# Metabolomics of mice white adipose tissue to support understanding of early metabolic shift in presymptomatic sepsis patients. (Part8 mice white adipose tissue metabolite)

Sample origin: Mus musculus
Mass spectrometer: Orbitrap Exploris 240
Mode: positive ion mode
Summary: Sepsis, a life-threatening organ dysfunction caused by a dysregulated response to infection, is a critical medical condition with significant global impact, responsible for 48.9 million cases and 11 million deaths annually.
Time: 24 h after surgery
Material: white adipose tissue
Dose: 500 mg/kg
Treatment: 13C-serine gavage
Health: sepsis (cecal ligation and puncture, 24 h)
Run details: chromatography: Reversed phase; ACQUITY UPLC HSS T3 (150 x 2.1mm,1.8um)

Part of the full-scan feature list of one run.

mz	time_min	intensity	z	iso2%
387.224	6.02	1.8e5	-	-
826.864	6.02	1.8e5	-	-
178.134	6.03	8.3e5	-	-
689.053	6.03	3.9e5	-	-
365.218	6.03	3.6e5	-	-
689.222	6.03	3.2e5	-	-
834.072	6.03	3.1e5	-	-
616.666	6.03	3.1e5	3	-
826.664	6.03	2.7e5	-	-
689.387	6.03	2.3e5	-	-
201.123	6.03	2.2e5	-	-
432.235	6.03	2.2e5	-	-
826.462	6.03	2.0e5	-	-
324.190	6.04	6.5e5	-	-
575.817	6.04	6.3e5	2	-
351.243	6.04	5.7e5	3	-
517.946	6.04	5.6e5	3	-
213.160	6.04	5.3e5	-	-
373.245	6.04	5.2e5	-	-
648.688	6.04	5.0e5	3	-
490.269	6.04	3.3e5	2	-
553.801	6.04	3.1e5	2	-
157.086	6.04	3.0e5	-	-
227.575	6.04	2.8e5	-	-
474.292	6.04	2.5e5	-	-
436.709	6.04	1.9e5	-	-
460.253	6.04	1.9e5	-	-
788.931	6.04	1.6e5	-	-
395.193	6.04	1.6e5	-	-
274.176	6.05	1.6e6	-	-
449.261	6.05	4.6e5	2	-
313.186	6.05	3.5e5	-	-
446.739	6.05	2.5e5	-	-
345.213	6.05	2.4e5	-	-
296.158	6.05	2.2e5	-	-
632.684	6.06	7.8e5	3	-
292.133	6.06	7.2e5	-	-
770.904	6.06	6.3e5	2	-
410.227	6.06	5.7e5	-	-
257.093	6.06	5.2e5	-	-
570.349	6.06	4.7e5	2	-
321.112	6.06	4.1e5	-	-
148.060	6.06	2.8e5	-	-
620.302	6.06	2.3e5	-	-
375.188	6.06	1.7e5	-	-
822.735	6.07	1.1e6	3	-
771.155	6.07	8.6e5	2	-
453.258	6.07	8.5e5	2	-
350.174	6.07	7.5e5	-	-
617.554	6.07	7.4e5	-	-
275.100	6.07	6.9e5	-	-
617.303	6.07	4.8e5	-	-
643.342	6.07	4.4e5	-	-
430.302	6.07	4.0e5	-	-
600.852	6.07	4.0e5	-	-
260.161	6.07	3.4e5	-	-
560.296	6.07	3.4e5	-	-
442.267	6.07	2.6e5	-	-
675.349	6.07	2.4e5	-	-
616.354	6.07	1.8e5	-	-
302.219	6.08	1.6e6	-	-
404.920	6.08	1.3e6	3	-
470.900	6.08	1.3e6	3	-
434.780	6.08	1.0e6	-	-
302.111	6.08	8.8e5	-	-
356.211	6.08	7.6e5	1	-
536.798	6.08	5.5e5	-	-
460.277	6.08	4.7e5	1	-
537.049	6.08	4.5e5	-	-
715.729	6.08	4.5e5	-	-
515.282	6.08	4.3e5	-	-
135.102	6.08	4.0e5	-	-
499.324	6.08	3.4e5	-	-
469.278	6.08	3.2e5	-	-
117.091	6.08	3.2e5	-	-
657.339	6.08	2.7e5	2	-
534.311	6.08	2.6e5	3	-
535.801	6.08	2.6e5	-	-
508.772	6.08	1.9e5	-	-
187.126	6.08	1.8e5	-	-
647.677	6.08	1.8e5	3	-
244.154	6.08	1.6e5	-	-
563.666	6.09	1.4e6	3	-
430.266	6.09	7.3e5	-	-
523.940	6.09	5.5e5	3	-
371.229	6.09	5.1e5	-	-
690.127	6.09	5.0e5	2	-
263.103	6.09	4.5e5	-	-
386.719	6.09	4.3e5	-	-
532.282	6.09	3.9e5	-	-
513.289	6.09	3.0e5	-	-
445.241	6.09	2.7e5	-	-
615.005	6.09	2.6e5	3	-
679.357	6.09	2.6e5	-	-
361.209	6.09	2.5e5	-	-
169.086	6.09	2.0e5	-	-
512.300	6.09	1.7e5	-	-
382.197	6.09	1.6e5	-	-
714.680	6.11	1.2e6	3	-
407.265	6.11	1.1e6	1	-
